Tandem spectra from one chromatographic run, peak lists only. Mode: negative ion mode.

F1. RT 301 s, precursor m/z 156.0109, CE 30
Mass	RelativeIntensity
78.9717	2
79.9796	2
92.0490	52
156.0109	100

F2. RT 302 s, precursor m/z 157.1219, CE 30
Mass	RelativeIntensity
75.0071	4
93.0525	11
98.9377	12
113.0960	5
113.9247	67
157.1218	100

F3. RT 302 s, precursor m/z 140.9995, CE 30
Mass	RelativeIntensity
86.5217	100

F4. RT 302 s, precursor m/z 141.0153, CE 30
Mass	RelativeIntensity
94.3896	100

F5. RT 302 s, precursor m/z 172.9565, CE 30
Mass	RelativeIntensity
154.9458	100
172.9564	20

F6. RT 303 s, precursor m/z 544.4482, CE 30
Mass	RelativeIntensity
198.1573	23
304.2115	100
312.7897	21
315.2411	25

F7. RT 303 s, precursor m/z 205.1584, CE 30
Mass	RelativeIntensity
203.0477	2
205.1585	100

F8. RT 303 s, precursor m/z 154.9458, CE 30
Mass	RelativeIntensity
72.9915	2
154.9458	100

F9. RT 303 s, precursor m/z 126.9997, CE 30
Mass	RelativeIntensity
77.0951	100
99.8573	98

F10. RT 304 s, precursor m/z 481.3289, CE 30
Mass	RelativeIntensity
78.4975	41
137.1852	49
142.5616	45
143.6623	43
201.6297	100
243.7371	49
391.2326	92

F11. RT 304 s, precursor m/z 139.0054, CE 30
Mass	RelativeIntensity
96.9585	100
139.0052	28

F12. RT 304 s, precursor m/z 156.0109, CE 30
Mass	RelativeIntensity
79.9795	2
92.0490	47
156.0110	100

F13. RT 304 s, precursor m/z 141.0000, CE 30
Mass	RelativeIntensity
87.1256	100
116.1123	100

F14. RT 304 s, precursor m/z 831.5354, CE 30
Mass	RelativeIntensity
152.9940	6
269.2477	100
749.5320	35

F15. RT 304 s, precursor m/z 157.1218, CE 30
Mass	RelativeIntensity
71.0984	2
93.0524	4
94.0718	3
98.9378	9
113.0956	4
113.9246	52
157.1218	100

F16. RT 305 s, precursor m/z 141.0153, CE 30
Mass	RelativeIntensity
93.2555	83
109.4833	84
117.6838	74
118.7391	100
141.0179	90

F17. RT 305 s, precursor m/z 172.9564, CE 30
Mass	RelativeIntensity
154.9458	100
172.9564	22

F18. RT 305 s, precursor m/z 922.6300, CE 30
Mass	RelativeIntensity
72.0235	3
87.9699	3
96.9586	16
146.9908	4
150.8382	4
167.1034	4
175.9423	3
292.9159	4
304.1848	4
304.2199	12
501.4624	4
511.2609	3
706.4208	4
922.6264	100

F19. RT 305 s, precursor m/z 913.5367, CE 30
Mass	RelativeIntensity
152.9947	5
181.9660	4
202.9542	3
269.2480	100
330.9424	4
749.5341	53

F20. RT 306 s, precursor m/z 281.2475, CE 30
Mass	RelativeIntensity
191.9825	1
281.2476	100

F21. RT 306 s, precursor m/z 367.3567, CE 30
Mass	RelativeIntensity
91.8366	1
367.3567	100

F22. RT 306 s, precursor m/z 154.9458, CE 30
Mass	RelativeIntensity
82.7255	2
95.0486	2
100.3203	2
116.8473	2
154.9458	100

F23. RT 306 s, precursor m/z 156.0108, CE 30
Mass	RelativeIntensity
79.9795	4
92.0490	47
156.0109	100

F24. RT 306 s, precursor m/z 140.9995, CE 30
Mass	RelativeIntensity
89.2989	100
107.6616	91
136.4623	84

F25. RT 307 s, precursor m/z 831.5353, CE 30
Mass	RelativeIntensity
152.9950	7
197.2112	6
269.2477	100
749.5322	50

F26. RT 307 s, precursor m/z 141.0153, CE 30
Mass	RelativeIntensity
74.3002	76
74.9849	100
87.4130	89
130.1823	83

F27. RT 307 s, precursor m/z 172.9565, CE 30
Mass	RelativeIntensity
154.9458	100
172.9565	20

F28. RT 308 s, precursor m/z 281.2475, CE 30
Mass	RelativeIntensity
163.0189	1
281.2476	100

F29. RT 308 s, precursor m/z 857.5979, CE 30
Mass	RelativeIntensity
78.0917	4
82.0271	4
104.8985	3
111.8575	3
130.9475	3
141.0152	100
168.0420	4
203.0503	4
344.2433	4
401.3152	4
701.5576	27
843.0532	5

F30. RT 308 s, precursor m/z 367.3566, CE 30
Mass	RelativeIntensity
91.8367	1
367.3567	100

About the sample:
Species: Homo sapiens
Instrument: Thermo Q Exactive Plus Orbitrap
Sample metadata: material: jejunum lumen supernatant; time: time point 15; method: CSH, negative mode; factor: Time point 15
Title: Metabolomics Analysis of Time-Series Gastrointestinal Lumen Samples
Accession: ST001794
